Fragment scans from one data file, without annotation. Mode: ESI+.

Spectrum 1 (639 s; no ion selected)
185.2; 20%
186.2; 40%
194.0; 20%
194.2; 40%
194.9; 20%
197.3; 20%
202.0; 20%
208.3; 20%
212.9; 40%
213.2; 40%
216.2; 40%
227.3; 20%
230.7; 20%
232.6; 40%
243.1; 40%
244.0; 20%
244.7; 100%
249.2; 20%
253.1; 20%
253.5; 20%
255.0; 60%
265.9; 20%
270.4; 40%
272.1; 20%
278.1; 20%
280.3; 20%
290.5; 40%
292.6; 20%
299.4; 20%
302.1; 20%
312.4; 20%
319.1; 40%
359.9; 80%
368.5; 20%
369.0; 20%
376.2; 80%

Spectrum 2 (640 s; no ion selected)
186.4; 33%
198.9; 17%
199.4; 17%
201.8; 33%
202.2; 33%
203.4; 17%
208.4; 100%
209.0; 33%
210.4; 50%
210.9; 33%
211.3; 33%
213.1; 50%
213.3; 50%
217.3; 33%
218.3; 33%
219.1; 17%
221.9; 33%
226.8; 50%
227.1; 17%
227.8; 67%
228.2; 17%
230.0; 33%
246.0; 17%
248.3; 33%
251.4; 33%
252.1; 50%
257.4; 17%
263.9; 17%
280.5; 33%
290.9; 33%
292.3; 33%
293.0; 33%
322.3; 33%
358.2; 33%
370.3; 33%
420.2; 83%

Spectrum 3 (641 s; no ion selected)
186.4; 50%
187.5; 25%
188.9; 25%
196.0; 25%
198.8; 25%
200.9; 25%
202.2; 50%
202.4; 75%
203.1; 50%
203.9; 25%
204.3; 50%
205.0; 25%
207.8; 25%
208.0; 25%
210.1; 50%
213.3; 25%
213.9; 25%
216.0; 50%
226.2; 50%
227.7; 50%
227.9; 100%
228.3; 50%
230.6; 25%
233.8; 25%
243.9; 25%
246.2; 50%
251.2; 75%
253.0; 75%
280.7; 50%
282.4; 50%
288.3; 50%
290.2; 75%
313.4; 75%
322.9; 75%
325.5; 50%
334.5; 50%

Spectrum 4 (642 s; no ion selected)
187.0; 67%
187.5; 100%
189.9; 33%
193.2; 33%
193.4; 33%
199.2; 33%
201.5; 67%
202.4; 67%
202.6; 33%
203.0; 33%
204.4; 33%
207.9; 33%
208.2; 67%
211.5; 67%
212.1; 33%
212.6; 33%
228.4; 67%
242.4; 33%
246.3; 67%
252.1; 67%
255.2; 67%
255.8; 33%
260.1; 67%
273.2; 33%
278.4; 67%
280.0; 33%
280.2; 33%
283.3; 33%
301.4; 33%
306.0; 67%
306.3; 100%
331.1; 33%
342.4; 33%
355.4; 67%
357.9; 67%
370.6; 33%

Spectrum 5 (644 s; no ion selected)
185.9; 100%
186.8; 33%
188.1; 67%
188.3; 33%
189.3; 33%
196.2; 67%
202.3; 100%
205.3; 33%
205.9; 67%
206.3; 33%
208.2; 100%
208.4; 100%
211.2; 33%
214.4; 100%
216.4; 33%
219.3; 67%
225.0; 33%
228.3; 67%
228.6; 100%
239.6; 33%
251.9; 33%
259.4; 67%
266.1; 67%
267.3; 33%
271.0; 33%
280.4; 67%
287.3; 33%
301.1; 33%
302.7; 33%
309.0; 33%
318.3; 33%
353.3; 67%
363.0; 100%
368.7; 67%
380.2; 67%
419.4; 67%

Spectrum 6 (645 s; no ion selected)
187.1; 60%
189.4; 20%
194.2; 40%
197.9; 20%
202.0; 60%
202.3; 20%
202.5; 20%
208.0; 100%
208.4; 80%
209.0; 20%
209.4; 40%
211.1; 20%
211.5; 40%
212.3; 40%
212.6; 40%
213.0; 20%
217.9; 80%
220.6; 40%
224.9; 20%
230.4; 40%
242.1; 20%
249.7; 20%
254.8; 20%
265.1; 20%
267.5; 20%
270.8; 40%
273.8; 40%
276.7; 60%
294.3; 20%
299.6; 40%
311.4; 40%
323.2; 40%
327.2; 40%
358.6; 40%
385.0; 40%
413.7; 40%

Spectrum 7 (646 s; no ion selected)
185.9; 50%
190.0; 50%
194.0; 50%
196.4; 50%
199.8; 25%
201.4; 25%
202.2; 100%
202.5; 50%
206.6; 50%
207.9; 75%
208.2; 75%
208.8; 50%
209.3; 75%
210.9; 25%
211.7; 25%
212.3; 25%
212.8; 25%
214.4; 75%
223.4; 50%
227.0; 100%
227.4; 100%
240.1; 50%
260.6; 50%
260.8; 50%
263.4; 50%
268.1; 50%
272.1; 50%
283.2; 75%
283.4; 50%
288.0; 50%
324.7; 100%
337.3; 75%
339.3; 50%
376.7; 50%
411.5; 50%
419.0; 75%

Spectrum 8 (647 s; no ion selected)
186.5; 20%
187.8; 20%
188.9; 60%
189.9; 20%
190.2; 40%
190.5; 100%
191.3; 40%
195.1; 80%
195.8; 60%
196.2; 40%
197.1; 40%
201.9; 40%
202.2; 40%
203.0; 20%
203.4; 20%
204.8; 40%
207.8; 40%
208.3; 40%
211.1; 40%
211.3; 20%
211.5; 20%
212.8; 40%
218.2; 40%
225.1; 40%
226.8; 40%
227.2; 20%
228.4; 60%
230.5; 20%
232.1; 60%
239.8; 40%
268.9; 40%
293.5; 40%
316.2; 40%
360.8; 40%
399.1; 60%
416.5; 40%

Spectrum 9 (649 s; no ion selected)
185.6; 17%
186.5; 33%
187.1; 17%
189.9; 33%
190.1; 33%
191.2; 17%
195.2; 33%
199.9; 33%
200.9; 67%
202.6; 50%
203.5; 67%
208.2; 33%
208.4; 17%
211.1; 33%
220.2; 33%
224.4; 50%
228.5; 33%
230.1; 33%
231.6; 33%
234.1; 33%
235.3; 33%
269.0; 33%
269.2; 50%
271.0; 33%
290.4; 33%
300.3; 33%
302.1; 33%
306.6; 33%
308.0; 33%
315.4; 50%
327.3; 33%
360.2; 100%
372.4; 33%
412.2; 67%
412.4; 33%
416.6; 33%

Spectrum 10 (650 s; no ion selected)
186.4; 40%
189.3; 40%
189.6; 20%
190.0; 60%
192.0; 40%
194.4; 40%
197.1; 20%
199.0; 60%
200.2; 20%
201.8; 40%
202.0; 20%
202.4; 60%
204.9; 20%
207.9; 100%
210.6; 20%
211.0; 80%
216.0; 20%
216.9; 40%
228.0; 20%
229.4; 80%
233.5; 40%
245.0; 40%
247.1; 60%
248.1; 20%
252.0; 20%
253.1; 20%
253.4; 80%
279.2; 40%
280.9; 40%
282.0; 40%
289.0; 60%
290.8; 40%
305.4; 40%
348.7; 40%
349.3; 40%
386.3; 40%

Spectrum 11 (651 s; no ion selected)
189.8; 100%
190.2; 75%
190.4; 75%
191.0; 25%
193.4; 50%
194.2; 25%
198.0; 50%
203.1; 100%
207.9; 75%
208.3; 25%
209.6; 25%
210.9; 25%
211.1; 50%
213.1; 50%
213.9; 50%
216.4; 50%
216.8; 25%
218.5; 25%
219.1; 25%
219.5; 25%
221.2; 75%
226.9; 25%
228.4; 50%
231.4; 25%
239.1; 50%
241.2; 50%
244.4; 50%
246.2; 50%
256.6; 50%
258.3; 50%
271.1; 50%
288.0; 100%
288.2; 50%
307.2; 100%
326.6; 100%
419.4; 50%

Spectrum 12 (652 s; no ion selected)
186.5; 50%
187.1; 50%
189.0; 50%
189.8; 75%
190.1; 75%
190.3; 75%
190.5; 100%
190.7; 50%
191.1; 50%
197.0; 25%
200.1; 50%
200.3; 50%
200.9; 25%
202.2; 75%
204.3; 50%
207.9; 50%
208.1; 50%
213.3; 50%
214.1; 25%
225.9; 50%
227.1; 25%
248.1; 75%
249.4; 25%
257.2; 25%
265.5; 75%
271.0; 50%
280.0; 50%
300.4; 50%
312.1; 50%
330.8; 50%
331.5; 50%
335.3; 50%
363.1; 50%
374.4; 50%
381.6; 50%
418.0; 50%

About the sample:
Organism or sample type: Homo sapiens
MS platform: ABI Sciex 5500 QTrap
Method: HILIC, ZIC-HILIC, triple-quadrupole precursor ion scan m/z 85
Dose: 500 nM
Strain: BT-474
Material: breast cancer cells
Medium: RPMI-1640 with 10% dialyzed FBS
Treatment: TVB-2640
Time: 24 h
Study: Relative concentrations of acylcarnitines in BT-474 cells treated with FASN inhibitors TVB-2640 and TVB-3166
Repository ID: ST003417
